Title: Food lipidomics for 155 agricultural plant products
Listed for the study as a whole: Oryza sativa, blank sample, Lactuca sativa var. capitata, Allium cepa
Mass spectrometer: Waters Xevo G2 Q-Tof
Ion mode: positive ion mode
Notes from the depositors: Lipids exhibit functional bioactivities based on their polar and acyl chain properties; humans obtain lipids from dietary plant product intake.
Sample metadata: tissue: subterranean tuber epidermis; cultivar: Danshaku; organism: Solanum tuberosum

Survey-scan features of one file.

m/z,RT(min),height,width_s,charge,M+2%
190.957,1.85,6.6e2,3,-,-
237.111,1.85,2.7e2,1,-,-
171.145,1.86,6.7e2,3,-,-
228.238,1.86,2.8e2,3,-,-
147.934,1.87,8.8e2,2,-,-
199.167,1.88,3.6e2,3,-,-
344.317,1.88,2.9e2,2,-,-
149.931,1.89,8.0e2,6,-,-
207.160,1.89,2.8e2,1,-,-
344.309,1.89,2.5e2,2,-,-
197.003,1.89,7.7e2,4,-,-
169.137,1.89,2.8e2,3,-,-
149.018,1.90,3.6e2,2,-,-
197.007,1.90,3.3e2,2,-,-
301.214,1.90,2.8e2,3,-,-
188.958,1.92,9.4e2,2,-,-
199.176,1.92,3.2e2,2,-,-
199.164,1.92,3.1e2,2,-,-
128.108,1.92,2.6e2,2,-,-
253.194,1.92,2.5e2,3,-,-
498.344,1.92,3.6e2,3,-,-
302.223,1.92,3.0e2,2,-,-
155.977,1.92,2.6e2,4,-,-
336.264,1.92,2.5e2,1,-,-
171.151,1.94,6.6e2,2,-,-
454.291,1.94,5.8e2,4,1,-
207.161,1.95,4.1e2,2,-,-
305.248,1.95,2.8e2,5,-,-
190.960,1.95,6.8e2,3,-,-
370.301,1.95,4.2e2,1,-,-
293.244,1.95,3.2e2,2,-,-
172.149,1.95,2.9e2,1,-,-
522.356,1.95,5.6e2,4,-,-
149.022,1.95,4.0e2,2,-,-
319.287,1.95,3.6e2,4,-,-
968.689,1.96,5.3e2,2,1,-
198.160,1.96,3.6e2,2,-,-
323.256,1.96,2.6e2,1,-,-
289.276,1.97,5.5e2,1,-,-
309.242,1.97,9.9e2,2,-,-
461.156,1.97,3.8e2,3,-,-
188.960,1.98,6.5e2,2,-,-
190.955,1.98,4.4e2,3,-,-
279.232,1.98,3.4e2,4,-,-
459.163,1.98,7.2e2,4,-,-
170.129,1.98,4.9e2,3,-,-
149.024,1.99,3.4e2,5,-,-
359.280,1.99,3.0e2,4,-,-
227.203,1.99,2.5e2,4,-,-
199.170,2.01,5.5e2,4,-,-
244.215,2.01,3.2e2,4,-,-
275.260,2.02,4.8e2,4,-,-
336.253,2.02,2.7e2,4,-,-
182.990,2.02,2.7e2,5,-,-
285.222,2.02,2.6e2,4,-,-
461.164,2.03,6.6e2,3,-,-
391.286,2.03,3.3e2,3,-,-
177.050,2.03,2.7e2,2,-,-
255.232,2.04,3.1e2,2,-,-
149.925,2.04,2.5e2,2,-,-
129.103,2.04,3.9e2,1,-,-
139.125,2.05,2.6e2,3,-,-
155.973,2.05,3.1e2,2,-,-
188.963,2.06,3.7e2,1,-,-
149.025,2.06,3.7e2,2,-,-
321.219,2.06,3.0e2,2,-,-
337.323,2.07,3.5e2,1,-,-
324.290,2.08,6.1e2,2,-,-
190.958,2.08,7.6e2,6,-,-
674.444,2.08,3.2e2,3,-,-
241.215,2.08,2.5e2,2,-,-
149.932,2.09,1.0e3,6,-,-
285.226,2.09,6.5e2,2,-,-
196.998,2.09,2.8e2,2,-,-
301.222,2.09,2.6e2,2,-,-
336.320,2.10,7.5e2,3,-,-
139.122,2.10,2.5e2,3,-,-
199.171,2.10,3.1e2,2,-,-
300.291,2.11,3.3e2,1,-,-
177.057,2.11,3.1e2,2,-,-
227.203,2.11,2.6e2,2,-,-
307.221,2.11,2.4e2,2,-,-
285.214,2.11,4.9e2,2,-,-
366.298,2.11,3.4e2,2,-,-
285.219,2.12,9.0e2,4,-,-
182.983,2.12,2.6e2,4,-,-
155.975,2.12,2.4e2,3,-,-
169.133,2.14,3.7e2,9,-,-
944.681,2.15,7.7e2,3,1,-
179.066,2.15,6.8e2,4,-,-
197.002,2.15,5.0e2,14,-,-
383.320,2.16,3.0e2,4,-,-
171.152,2.17,5.2e2,5,-,-
656.269,2.19,5.1e2,3,-,-
566.535,2.20,4.1e2,2,-,-
391.285,2.22,3.8e2,5,-,-
199.164,2.23,3.7e2,3,-,-
177.055,2.25,2.7e2,9,-,-
265.247,2.28,9.4e2,5,-,-
149.928,2.28,3.5e2,6,-,-
188.952,2.28,2.8e2,6,-,-
185.117,2.29,9.3e2,5,-,-
346.299,2.29,4.7e2,5,-,-
285.218,2.29,3.7e2,4,-,-
315.201,2.32,4.5e2,4,-,-
650.437,2.33,4.6e2,8,-,-
199.168,2.34,7.1e2,1,-,-
650.454,2.34,3.6e2,6,-,-
169.134,2.34,3.8e2,3,-,-
285.217,2.35,6.4e2,3,-,-
496.426,2.35,2.6e2,3,-,-
139.121,2.36,2.9e2,3,-,-
170.128,2.36,6.5e2,8,-,-
171.148,2.36,6.3e2,11,-,-
399.321,2.36,4.2e2,2,-,-
199.169,2.36,3.4e2,1,-,-
392.320,2.37,3.0e2,1,-,-
300.283,2.37,4.0e2,2,-,-
149.026,2.37,2.9e2,8,-,-
601.433,2.38,2.8e2,2,-,-
317.183,2.38,2.8e2,2,-,-
333.153,2.38,9.7e2,3,-,-
386.122,2.38,6.0e2,4,-,-
579.910,2.38,3.5e2,2,-,-
568.383,2.39,7.8e2,3,-,-
392.204,2.39,3.6e2,4,-,-
183.147,2.39,2.9e2,7,-,-
296.261,2.39,9.1e2,2,-,-
190.956,2.39,8.9e2,9,-,-
581.420,2.39,3.8e2,2,-,-
321.223,2.39,2.8e2,3,-,-
333.150,2.40,6.6e2,2,-,-
301.213,2.40,2.7e2,4,-,-
129.103,2.40,4.4e2,1,-,-
332.137,2.40,2.5e2,2,-,-
335.150,2.41,2.7e2,2,-,-
295.221,2.41,3.0e2,3,-,-
188.952,2.42,4.3e2,1,-,-
557.419,2.42,3.3e2,5,-,-
391.281,2.42,2.7e2,4,-,-
197.001,2.42,2.7e2,2,-,-
557.913,2.42,2.6e2,3,-,-
482.324,2.42,3.4e2,2,-,-
535.895,2.44,4.8e2,2,-,-
535.386,2.44,3.9e2,2,-,-
149.932,2.45,8.4e2,2,-,-
513.390,2.45,7.4e2,3,2,-
524.366,2.47,1.0e3,2,-,-
188.960,2.47,6.7e2,3,-,-
491.372,2.47,5.4e2,2,-,-
354.344,2.47,2.9e2,5,-,-
149.928,2.47,7.8e2,4,-,-
568.373,2.47,2.7e2,2,-,-
482.860,2.48,3.3e2,3,-,-
270.283,2.48,2.9e2,4,-,-
391.277,2.48,2.4e2,3,-,-
170.126,2.49,5.3e2,3,-,-
391.282,2.49,6.6e2,2,-,-
301.215,2.49,4.2e2,2,-,-
469.369,2.50,3.2e2,3,-,-
270.276,2.50,2.6e2,3,-,-
461.349,2.50,2.5e2,2,-,-
524.372,2.51,5.2e2,2,-,-
920.693,2.51,2.7e2,2,-,-
219.172,2.51,2.6e2,2,-,-
147.929,2.51,8.7e2,4,-,-
285.218,2.51,6.4e2,1,-,-
584.414,2.51,3.9e2,3,-,-
335.241,2.51,2.6e2,2,-,-
602.448,2.52,2.6e2,2,-,-
128.107,2.52,2.8e2,2,-,-
190.952,2.52,4.2e2,3,-,-
190.959,2.53,8.6e2,7,-,-
876.657,2.53,5.4e2,1,-,-
199.171,2.53,3.1e2,2,-,-
303.289,2.53,3.5e2,2,-,-
561.378,2.54,7.6e2,5,1,-
371.102,2.54,2.6e2,3,-,-
567.389,2.55,6.4e2,4,-,-
524.378,2.55,2.9e2,2,-,-
151.120,2.55,2.5e2,2,-,-
832.644,2.55,5.0e2,2,-,-
169.133,2.55,4.3e2,4,-,-
155.978,2.55,3.1e2,2,-,-
207.160,2.56,2.7e2,4,-,-
416.821,2.56,2.6e2,2,-,-
279.097,2.56,3.1e2,2,-,-
833.636,2.57,2.7e2,2,-,-
788.602,2.57,6.4e2,2,1,-
283.285,2.57,3.6e2,2,-,-
812.550,2.57,2.9e2,3,-,-
147.931,2.58,9.4e2,4,-,-
561.370,2.58,5.6e2,2,-,-
789.598,2.59,2.8e2,3,-,-
271.277,2.59,4.1e2,4,-,-
579.387,2.59,2.8e2,3,-,-
371.105,2.59,2.7e2,3,-,-
171.150,2.60,6.5e2,3,-,-
183.145,2.60,3.6e2,2,-,-
188.955,2.61,5.5e2,2,-,-
357.295,2.61,4.8e2,1,-,-
271.271,2.61,5.2e2,3,-,-
128.107,2.62,3.3e2,2,-,-
567.404,2.63,4.9e2,3,-,-
151.121,2.64,3.0e2,3,-,-
171.149,2.65,5.6e2,3,-,-
197.002,2.65,4.1e2,2,-,-
171.146,2.66,8.5e2,2,-,-
271.277,2.66,7.5e2,2,-,-
199.167,2.66,4.1e2,4,-,-
171.137,2.66,3.7e2,2,-,-
301.209,2.66,3.0e2,3,-,-
700.557,2.66,8.6e2,3,-,-
389.151,2.67,5.3e2,3,-,-
337.168,2.67,5.2e2,3,-,-
717.505,2.67,4.4e2,1,-,-
128.108,2.67,5.6e2,1,-,-
169.136,2.67,4.6e2,3,-,-
283.227,2.68,6.0e2,3,-,-
298.265,2.68,2.9e2,2,-,-
394.218,2.68,9.1e2,4,1,-
387.144,2.68,8.0e2,3,-,-
207.156,2.68,3.9e2,1,-,-
681.452,2.68,3.7e2,1,-,-
190.957,2.69,9.6e2,7,-,-
128.099,2.69,2.7e2,3,-,-
169.129,2.69,6.0e2,3,-,-
335.164,2.69,4.0e2,2,-,-
197.152,2.69,3.1e2,1,-,-
170.129,2.70,9.7e2,5,-,-
149.931,2.70,9.5e2,7,-,-
444.375,2.70,3.7e2,4,-,-
600.433,2.70,7.4e2,2,-,-
211.171,2.70,5.2e2,1,-,-
114.091,2.70,3.6e2,2,-,-
197.001,2.70,2.6e2,2,-,-
177.056,2.71,2.8e2,3,-,-
329.324,2.71,2.5e2,7,-,-
158.155,2.71,4.5e2,2,-,-
229.201,2.71,4.1e2,3,-,-
279.151,2.71,2.5e2,2,-,-
193.158,2.72,7.9e2,2,-,-
226.186,2.72,2.9e2,2,-,-
487.296,2.72,3.6e2,2,-,-
445.398,2.73,2.9e2,2,-,-
814.589,2.73,2.8e2,2,-,-
612.344,2.73,3.3e2,2,-,-
226.181,2.73,2.8e2,1,-,-
170.134,2.74,4.1e2,2,-,-
814.556,2.74,3.3e2,2,-,-
755.525,2.74,5.1e2,2,-,-
171.145,2.75,6.4e2,3,-,-
755.514,2.75,5.4e2,2,-,-
788.537,2.76,2.6e2,2,-,-
615.454,2.76,3.7e2,1,-,-
612.359,2.77,5.6e2,3,-,-
183.145,2.77,2.7e2,3,-,-
338.339,2.77,2.6e2,2,-,-
219.172,2.77,3.4e2,1,-,-
678.465,2.77,3.1e2,3,-,-
301.212,2.77,3.1e2,3,-,-
171.149,2.78,6.9e2,8,-,-
794.529,2.78,4.0e2,3,-,-
199.170,2.79,4.1e2,2,-,-
524.445,2.79,5.5e2,3,-,-
197.003,2.79,4.1e2,2,-,-
567.377,2.79,4.2e2,3,-,-
815.547,2.79,3.0e2,2,-,-
601.428,2.79,2.6e2,3,-,-
149.025,2.80,3.4e2,5,-,-
371.094,2.80,2.5e2,2,-,-
600.414,2.81,6.4e2,2,-,-
301.218,2.81,4.3e2,1,-,-
129.100,2.81,3.3e2,2,-,-
279.159,2.81,2.8e2,2,-,-
128.108,2.82,5.1e2,2,-,-
549.911,2.82,3.3e2,4,-,-
391.284,2.82,5.2e2,2,-,-
601.403,2.82,3.3e2,2,-,-
188.952,2.82,3.0e2,2,-,-
328.316,2.83,7.5e2,2,-,-
279.092,2.83,4.4e2,2,-,-
155.971,2.84,4.6e2,2,-,-
170.129,2.84,6.3e2,8,-,-
244.190,2.84,4.6e2,3,-,-
287.221,2.85,3.2e2,1,-,-
227.165,2.85,2.9e2,2,-,-
445.389,2.85,3.8e2,2,-,-
169.132,2.85,5.1e2,2,-,-
226.180,2.85,4.4e2,2,-,-
193.159,2.85,4.1e2,4,-,-
445.398,2.85,3.9e2,2,-,-
584.419,2.85,3.8e2,2,-,-
473.386,2.85,2.5e2,2,-,-
285.296,2.86,8.8e2,2,-,-
814.530,2.86,3.4e2,2,-,-
600.424,2.86,3.4e2,3,-,-
279.158,2.86,2.4e2,2,-,-
527.380,2.86,6.2e2,1,-,-
527.399,2.86,3.9e2,2,-,-
219.178,2.86,3.7e2,3,-,-
441.392,2.86,3.4e2,2,-,-
315.250,2.86,2.4e2,3,-,-
992.751,2.88,3.0e2,1,-,-
552.379,2.88,2.7e2,2,-,-
211.172,2.88,2.7e2,2,-,-
814.560,2.89,3.7e2,2,-,-
552.412,2.89,5.9e2,2,-,-
379.336,2.89,3.0e2,3,-,-
591.427,2.89,4.3e2,2,-,-
483.368,2.89,4.3e2,2,-,-
567.387,2.90,3.7e2,2,-,-
430.273,2.90,2.6e2,3,-,-
177.055,2.90,2.5e2,4,-,-
629.401,2.90,9.5e2,3,-,-
665.472,2.90,5.0e2,2,-,-
173.127,2.90,2.5e2,2,-,-
630.397,2.91,8.8e2,2,-,-
552.397,2.91,5.6e2,1,1,-
169.139,2.91,2.8e2,2,-,-
790.566,2.91,5.0e2,2,-,-
213.183,2.91,3.8e2,3,-,-
788.549,2.91,3.3e2,2,-,-
812.566,2.91,2.8e2,1,1,-
171.146,2.92,4.5e2,4,-,-
188.954,2.92,4.2e2,2,-,-
391.280,2.92,8.5e2,2,-,-
279.155,2.92,3.5e2,2,-,-
600.412,2.92,2.4e2,3,-,-
147.931,2.93,9.3e2,10,-,-
566.399,2.93,3.4e2,2,-,-
608.424,2.94,3.2e2,2,-,-
638.456,2.94,2.8e2,4,-,-
142.124,2.94,2.5e2,2,-,-
806.534,2.95,4.2e2,1,-,-
860.667,2.95,3.8e2,2,-,-
360.323,2.95,2.7e2,3,-,-
170.124,2.95,7.0e2,2,-,-
341.307,2.95,6.6e2,4,1,-
812.542,2.95,4.4e2,3,-,-
139.121,2.95,2.8e2,2,-,-
794.518,2.96,7.0e2,1,-,-
607.421,2.96,6.8e2,3,-,-
381.293,2.96,9.9e2,3,-,-
590.417,2.96,9.6e2,2,-,-
341.297,2.96,8.0e2,4,-,-
578.438,2.96,6.3e2,2,-,-
666.492,2.96,5.1e2,3,-,-
190.953,2.96,4.9e2,2,-,-
756.526,2.96,2.6e2,2,-,-
381.299,2.97,9.1e2,3,-,-
169.136,2.97,4.8e2,2,-,-
813.529,2.97,2.5e2,4,-,-
590.405,2.97,6.5e2,3,-,-
759.469,2.97,4.6e2,2,-,-
359.317,2.98,9.5e2,1,1,-
171.149,2.98,5.8e2,15,-,-
796.527,2.98,4.4e2,2,-,-
170.132,2.98,3.9e2,3,-,-
129.101,2.98,3.4e2,2,-,-
638.471,2.98,3.0e2,2,-,-
652.473,2.98,3.0e2,2,-,-
199.171,2.98,5.5e2,2,-,-
128.106,2.98,2.8e2,5,-,-
754.526,2.99,4.4e2,1,-,-
169.131,2.99,6.4e2,2,-,-
147.936,2.99,4.1e2,2,-,-
796.536,3.00,8.2e2,2,-,-
566.371,3.00,7.2e2,4,-,-
797.553,3.00,4.8e2,2,1,-
624.445,3.00,3.1e2,2,-,-
629.411,3.00,2.6e2,2,-,-
381.349,3.01,6.6e2,3,-,-
759.449,3.01,3.9e2,2,-,-
311.313,3.02,3.9e2,2,-,-
395.334,3.03,6.8e2,2,1,-
170.129,3.03,5.9e2,2,-,-
427.353,3.03,9.0e2,2,-,-
395.329,3.03,4.2e2,2,-,-
147.932,3.03,4.9e2,3,-,-
139.120,3.03,3.7e2,2,-,-
147.929,3.04,7.8e2,5,-,-
170.126,3.04,7.5e2,2,-,-
190.956,3.04,4.4e2,3,-,-
183.152,3.05,3.5e2,2,-,-
207.157,3.06,3.1e2,2,-,-
639.393,3.08,5.3e2,5,-,-
594.481,3.08,2.6e2,2,-,-
567.425,3.09,4.5e2,4,-,-
139.121,3.09,3.6e2,5,-,-
566.433,3.10,8.9e2,5,-,-
566.378,3.10,4.4e2,10,-,-
478.352,3.13,9.1e2,5,-,-
252.133,3.13,4.8e2,7,-,-
449.349,3.13,4.7e2,7,-,-
524.388,3.13,4.3e2,9,-,-
170.131,3.15,9.2e2,9,-,-
988.681,3.15,6.6e2,7,-,-
297.262,3.15,5.6e2,7,-,-
128.109,3.15,2.6e2,9,-,-
